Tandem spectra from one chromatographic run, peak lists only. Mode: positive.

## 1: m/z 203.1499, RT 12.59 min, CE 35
158.012, 100%
172.061, 97%
116.033, 54%
87.989, 36%
133.018, 33%
115.036, 21%
69.963, 6%
185.063, 5%

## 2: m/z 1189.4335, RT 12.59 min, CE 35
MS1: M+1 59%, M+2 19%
529.656, 100%
1172.958, 65%
1043.505, 24%

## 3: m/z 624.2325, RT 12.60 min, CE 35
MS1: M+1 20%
462.000, 100%
324.957, 89%
371.211, 12%
451.367, 12%
605.551, 12%
282.148, 9%
452.543, 7%
383.373, 6%
420.072, 6%
305.889, 5%
486.773, 5%

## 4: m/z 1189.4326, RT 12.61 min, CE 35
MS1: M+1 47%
1172.202, 100%
968.695, 79%
1069.674, 50%

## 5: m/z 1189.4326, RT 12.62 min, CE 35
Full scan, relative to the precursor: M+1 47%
528.159, 100%
822.385, 59%
1171.325, 56%

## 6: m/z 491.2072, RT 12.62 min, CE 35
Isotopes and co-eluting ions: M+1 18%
311.042, 100%
147.155, 92%
473.499, 29%
218.950, 18%
183.917, 17%
148.086, 16%
362.356, 15%
474.478, 12%
455.163, 10%
149.086, 9%
346.166, 9%
174.998, 8%
237.122, 7%
345.355, 7%
361.404, 5%
296.689, 5%
419.215, 5%
203.132, 4%
472.467, 4%

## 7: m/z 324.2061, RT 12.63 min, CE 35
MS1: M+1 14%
268.127, 100%

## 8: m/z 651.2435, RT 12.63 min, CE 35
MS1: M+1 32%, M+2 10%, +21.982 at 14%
490.103, 100%
325.105, 88%
310.184, 44%
449.140, 36%
488.186, 31%
633.287, 15%
486.760, 13%
324.008, 12%
485.090, 11%
271.287, 11%
338.280, 7%
485.849, 7%
489.020, 6%

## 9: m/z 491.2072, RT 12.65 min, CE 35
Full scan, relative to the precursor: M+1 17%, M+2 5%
147.020, 100%
472.224, 50%
309.265, 34%
148.984, 27%
447.362, 24%
473.176, 24%
225.164, 18%
431.336, 17%
369.243, 15%
455.470, 15%
148.084, 15%
371.714, 15%
345.201, 13%
311.284, 11%
327.264, 11%
281.182, 10%
195.995, 9%
310.144, 7%
475.045, 7%
363.921, 5%
146.155, 4%

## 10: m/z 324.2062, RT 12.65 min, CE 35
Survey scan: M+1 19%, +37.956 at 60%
268.180, 100%

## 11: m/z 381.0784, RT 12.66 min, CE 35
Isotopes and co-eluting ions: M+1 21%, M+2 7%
363.304, 100%
265.255, 83%
277.205, 79%
201.100, 73%
219.054, 61%
191.038, 43%
290.146, 37%
235.181, 28%
291.009, 24%
234.149, 23%
189.023, 19%
259.091, 18%
321.081, 17%
327.191, 14%
261.116, 14%
337.233, 12%
318.304, 11%
252.061, 11%
325.962, 10%
203.815, 9%
247.302, 9%
300.813, 8%

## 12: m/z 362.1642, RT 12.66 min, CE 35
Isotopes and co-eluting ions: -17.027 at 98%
344.921, 100%
182.944, 76%
344.071, 45%
281.078, 13%
327.393, 8%
246.234, 6%
326.073, 5%
241.116, 5%
302.001, 5%
303.020, 4%
272.098, 4%

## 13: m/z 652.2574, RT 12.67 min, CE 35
489.879, 100%
324.926, 32%
342.733, 29%
309.831, 17%
259.023, 17%
421.030, 16%
434.136, 16%
491.310, 15%
563.556, 14%
589.199, 11%
488.848, 9%
292.182, 7%
470.211, 6%
384.072, 4%

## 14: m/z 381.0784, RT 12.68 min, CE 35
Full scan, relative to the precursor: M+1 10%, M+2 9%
218.968, 100%
201.027, 99%
363.381, 86%
277.173, 45%
235.075, 37%
265.162, 30%
321.107, 22%
191.141, 19%
291.105, 18%
362.761, 15%
275.015, 13%
272.911, 12%
290.094, 8%
337.218, 8%
252.210, 7%
348.662, 7%
326.221, 7%
276.051, 5%
364.201, 5%
318.152, 5%
138.181, 5%
190.014, 5%

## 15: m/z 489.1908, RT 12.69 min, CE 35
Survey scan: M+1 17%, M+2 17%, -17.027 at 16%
360.169, 100%
399.218, 84%
471.114, 75%
177.033, 40%
378.353, 37%
146.941, 30%
248.036, 28%
413.072, 28%
385.986, 23%
351.185, 23%
387.953, 22%
372.722, 19%
429.066, 19%
368.772, 18%
324.922, 17%
175.132, 13%
401.038, 13%
472.250, 13%
327.126, 13%
337.184, 11%
352.866, 11%
290.046, 10%

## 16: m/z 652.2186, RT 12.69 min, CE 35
490.150, 100%
324.950, 70%
342.997, 37%
488.815, 24%
431.354, 19%
309.998, 19%
513.957, 19%
633.397, 19%
311.193, 15%
304.203, 13%
518.860, 12%
518.081, 10%
533.031, 9%
285.197, 9%
494.424, 8%
505.203, 8%
551.123, 6%
216.135, 6%
416.372, 6%
339.050, 5%
252.033, 4%

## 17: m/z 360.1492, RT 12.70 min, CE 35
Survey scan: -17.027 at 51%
324.934, 100%
342.865, 52%
324.241, 22%
288.817, 14%
307.017, 12%
162.880, 9%
198.064, 5%
127.046, 5%
258.881, 4%

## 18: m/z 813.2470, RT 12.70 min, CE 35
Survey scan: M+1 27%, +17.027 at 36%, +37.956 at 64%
504.204, 100%
524.352, 94%
500.990, 66%
795.165, 40%
506.955, 25%
283.259, 23%

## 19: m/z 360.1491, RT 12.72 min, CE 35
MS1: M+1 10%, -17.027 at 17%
324.845, 100%
342.851, 54%
289.001, 16%
306.891, 10%
323.963, 8%
180.014, 7%
162.897, 7%
342.209, 6%
198.044, 4%
341.327, 4%

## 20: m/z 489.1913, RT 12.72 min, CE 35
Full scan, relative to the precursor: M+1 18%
147.015, 100%
360.128, 19%
471.350, 18%
401.027, 11%
426.089, 10%
378.103, 10%
327.307, 9%
325.173, 9%
177.005, 6%
353.161, 5%

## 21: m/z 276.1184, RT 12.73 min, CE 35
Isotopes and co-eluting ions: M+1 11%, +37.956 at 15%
146.960, 100%
129.961, 32%

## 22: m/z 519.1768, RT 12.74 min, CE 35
176.925, 100%
383.198, 14%
267.999, 8%
356.989, 7%
281.107, 6%
296.285, 5%

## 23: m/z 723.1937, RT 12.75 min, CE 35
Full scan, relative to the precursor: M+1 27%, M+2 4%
441.199, 100%
608.620, 37%

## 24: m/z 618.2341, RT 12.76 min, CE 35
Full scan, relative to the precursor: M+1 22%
384.311, 100%
310.306, 54%
555.144, 45%
485.345, 44%
324.179, 39%
440.233, 37%
335.341, 19%

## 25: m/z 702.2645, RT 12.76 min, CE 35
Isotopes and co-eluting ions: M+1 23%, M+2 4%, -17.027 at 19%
658.378, 100%
360.149, 90%
539.161, 74%
335.494, 34%

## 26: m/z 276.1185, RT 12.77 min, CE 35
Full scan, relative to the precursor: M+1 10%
146.977, 100%
129.980, 32%

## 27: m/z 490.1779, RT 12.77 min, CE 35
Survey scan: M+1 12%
147.956, 100%
147.113, 8%
472.429, 6%

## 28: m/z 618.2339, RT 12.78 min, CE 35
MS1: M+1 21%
310.682, 100%
276.214, 95%
485.160, 55%
532.642, 54%
427.245, 44%
441.501, 35%
486.183, 32%
292.857, 21%

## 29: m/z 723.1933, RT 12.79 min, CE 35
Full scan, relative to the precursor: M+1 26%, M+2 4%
441.069, 100%
561.277, 22%
481.381, 6%

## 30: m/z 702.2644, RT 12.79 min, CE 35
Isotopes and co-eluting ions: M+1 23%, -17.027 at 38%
612.559, 100%

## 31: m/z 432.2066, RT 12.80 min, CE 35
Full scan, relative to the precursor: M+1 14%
270.077, 100%
325.093, 52%
251.938, 42%
288.970, 29%
414.144, 25%
258.869, 22%
342.659, 9%
306.907, 9%
144.881, 7%
127.025, 5%
276.989, 5%
415.228, 4%

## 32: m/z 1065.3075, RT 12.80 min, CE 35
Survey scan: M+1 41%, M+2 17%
609.469, 100%
1029.341, 35%

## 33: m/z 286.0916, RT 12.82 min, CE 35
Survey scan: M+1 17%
123.933, 100%

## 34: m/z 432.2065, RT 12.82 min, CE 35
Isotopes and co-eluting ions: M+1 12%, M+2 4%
270.019, 100%
325.150, 72%
252.079, 63%
288.952, 37%
162.928, 27%
342.893, 22%
127.004, 21%
306.902, 13%
414.285, 13%
276.061, 7%
413.165, 7%
124.020, 7%
144.987, 7%
304.268, 6%
259.268, 4%

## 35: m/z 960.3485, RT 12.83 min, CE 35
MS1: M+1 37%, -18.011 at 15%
419.474, 100%
822.183, 61%

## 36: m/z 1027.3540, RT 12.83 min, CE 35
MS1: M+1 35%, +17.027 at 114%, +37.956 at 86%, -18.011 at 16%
969.924, 100%
655.417, 44%

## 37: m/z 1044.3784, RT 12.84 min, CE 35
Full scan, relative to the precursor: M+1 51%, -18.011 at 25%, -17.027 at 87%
983.885, 100%

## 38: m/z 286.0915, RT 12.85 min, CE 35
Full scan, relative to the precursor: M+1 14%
123.923, 100%

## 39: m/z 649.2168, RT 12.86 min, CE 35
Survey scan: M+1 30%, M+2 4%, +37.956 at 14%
336.201, 100%
630.251, 36%
591.645, 34%
423.719, 21%
572.664, 12%

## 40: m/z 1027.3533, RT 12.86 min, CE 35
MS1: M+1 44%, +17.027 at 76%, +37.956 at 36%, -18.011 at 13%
733.167, 100%
794.921, 91%

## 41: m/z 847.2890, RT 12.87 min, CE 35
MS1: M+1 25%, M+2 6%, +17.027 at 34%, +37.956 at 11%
759.771, 100%
519.509, 84%
801.850, 81%
525.458, 17%

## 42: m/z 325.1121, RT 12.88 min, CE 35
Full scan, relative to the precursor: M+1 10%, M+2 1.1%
288.952, 100%
271.016, 40%
162.871, 31%
288.310, 29%
144.934, 20%
258.790, 18%
127.025, 15%
253.065, 14%
268.185, 10%
307.070, 8%
247.010, 6%
269.224, 5%

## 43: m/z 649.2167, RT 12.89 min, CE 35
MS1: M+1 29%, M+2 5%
516.430, 100%
468.717, 74%
270.830, 72%
594.677, 65%
486.276, 48%
484.145, 36%

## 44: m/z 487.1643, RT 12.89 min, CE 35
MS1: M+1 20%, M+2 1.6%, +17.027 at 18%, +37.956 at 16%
324.937, 100%
288.913, 19%
162.805, 7%
258.064, 5%
431.345, 5%

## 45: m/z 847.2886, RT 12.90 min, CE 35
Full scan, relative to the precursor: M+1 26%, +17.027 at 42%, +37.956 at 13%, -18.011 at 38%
589.073, 100%
521.722, 76%
829.899, 73%

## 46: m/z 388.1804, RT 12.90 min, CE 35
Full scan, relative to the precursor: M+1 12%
325.073, 100%
225.985, 62%
208.058, 61%
289.017, 47%
127.065, 47%
162.862, 46%
259.046, 43%
145.029, 39%
288.346, 21%
306.683, 11%
270.735, 8%

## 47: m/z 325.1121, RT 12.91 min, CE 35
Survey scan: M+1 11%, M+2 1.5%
288.960, 100%
271.002, 33%
162.855, 25%
144.986, 16%
258.895, 14%
126.954, 11%
253.068, 10%
307.044, 8%
268.181, 7%
287.861, 6%
246.962, 4%

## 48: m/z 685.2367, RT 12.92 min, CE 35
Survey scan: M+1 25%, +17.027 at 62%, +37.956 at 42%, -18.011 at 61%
638.448, 100%
465.363, 95%
613.495, 89%

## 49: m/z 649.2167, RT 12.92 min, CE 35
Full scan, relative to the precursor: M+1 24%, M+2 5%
325.000, 100%
486.866, 23%
481.330, 18%
396.744, 7%
269.330, 6%
368.746, 6%

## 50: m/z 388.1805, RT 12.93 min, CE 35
325.009, 100%
289.082, 47%
127.004, 40%
208.065, 36%
226.019, 31%
144.882, 30%
163.008, 28%
288.357, 13%
324.368, 13%
307.058, 12%
306.119, 8%
342.858, 8%
277.005, 7%
271.272, 4%

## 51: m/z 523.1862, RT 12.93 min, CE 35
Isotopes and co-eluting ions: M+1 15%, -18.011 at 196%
299.364, 100%
297.761, 41%
268.282, 30%
358.437, 24%
343.358, 22%
487.044, 20%
503.022, 17%
374.098, 17%
464.989, 16%
289.087, 15%
311.159, 10%

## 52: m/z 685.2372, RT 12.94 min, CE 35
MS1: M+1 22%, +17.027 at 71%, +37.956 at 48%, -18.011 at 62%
419.214, 100%
454.325, 82%
598.537, 32%
639.267, 24%
667.382, 20%
347.319, 20%
558.448, 14%

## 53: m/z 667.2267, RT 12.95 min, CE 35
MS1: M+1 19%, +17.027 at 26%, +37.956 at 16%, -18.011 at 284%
625.690, 100%
359.408, 72%

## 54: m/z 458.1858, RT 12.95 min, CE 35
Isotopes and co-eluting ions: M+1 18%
133.993, 100%
277.913, 57%
295.927, 43%
288.780, 28%
303.082, 25%
440.147, 23%
397.814, 13%

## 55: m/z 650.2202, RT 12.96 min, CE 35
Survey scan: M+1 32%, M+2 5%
324.930, 100%
287.116, 20%
486.999, 14%
223.155, 9%
383.834, 7%
305.022, 7%
633.074, 6%
592.869, 6%
259.300, 5%
565.445, 5%
486.356, 4%
366.347, 4%

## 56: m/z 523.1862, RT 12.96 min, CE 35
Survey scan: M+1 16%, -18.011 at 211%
486.836, 100%
342.887, 95%
504.723, 68%
503.965, 48%
359.338, 45%
277.150, 39%
300.965, 37%
259.244, 35%
284.936, 35%
296.199, 34%
284.255, 30%
281.167, 21%
478.299, 19%
325.120, 12%

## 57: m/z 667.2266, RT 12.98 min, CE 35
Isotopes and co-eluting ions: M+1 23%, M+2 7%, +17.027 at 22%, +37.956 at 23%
649.696, 100%
621.659, 97%

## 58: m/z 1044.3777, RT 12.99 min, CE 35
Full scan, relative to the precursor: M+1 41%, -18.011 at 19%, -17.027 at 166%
719.443, 100%
912.114, 59%
751.925, 42%
944.615, 36%
891.684, 33%
695.790, 33%
1003.808, 24%

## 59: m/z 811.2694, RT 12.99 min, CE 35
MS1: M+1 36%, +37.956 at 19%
559.846, 100%
574.210, 74%
495.139, 74%
751.528, 46%
289.346, 42%

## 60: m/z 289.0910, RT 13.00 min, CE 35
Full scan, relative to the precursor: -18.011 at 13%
271.047, 100%
127.013, 59%
123.905, 39%
125.060, 35%
125.964, 33%
253.045, 27%
145.019, 15%
210.915, 14%
116.979, 11%
229.046, 8%
98.937, 7%
223.116, 7%
241.245, 6%
97.009, 6%
243.094, 6%
225.122, 6%
259.101, 6%
109.113, 6%
261.193, 6%
169.015, 5%
235.131, 5%
155.046, 4%

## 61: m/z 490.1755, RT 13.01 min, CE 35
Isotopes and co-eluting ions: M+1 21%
148.045, 100%
327.780, 7%
310.334, 6%

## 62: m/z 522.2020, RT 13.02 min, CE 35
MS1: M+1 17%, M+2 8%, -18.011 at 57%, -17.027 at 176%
296.342, 100%
271.302, 69%
504.930, 37%
325.092, 24%
256.001, 14%
230.912, 10%
242.020, 8%
259.180, 6%
294.302, 6%
307.355, 6%
310.383, 5%
156.103, 5%

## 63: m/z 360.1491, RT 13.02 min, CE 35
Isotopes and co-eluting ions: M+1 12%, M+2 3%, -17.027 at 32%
342.952, 100%
324.929, 84%
342.284, 38%
324.214, 21%
288.976, 12%
306.746, 9%
198.078, 7%
180.051, 7%
276.714, 4%

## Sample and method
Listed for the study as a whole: Petroselinum crispum, blank sample
Acquired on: LTQ-FT (Thermo Fisher Scientific)
Sample: treatment: cultivation shelf grown; tissue: root; organism: Petroselinum crispum; cultivar: Paramount
Title: LC-MS analysis of parsley
Accession: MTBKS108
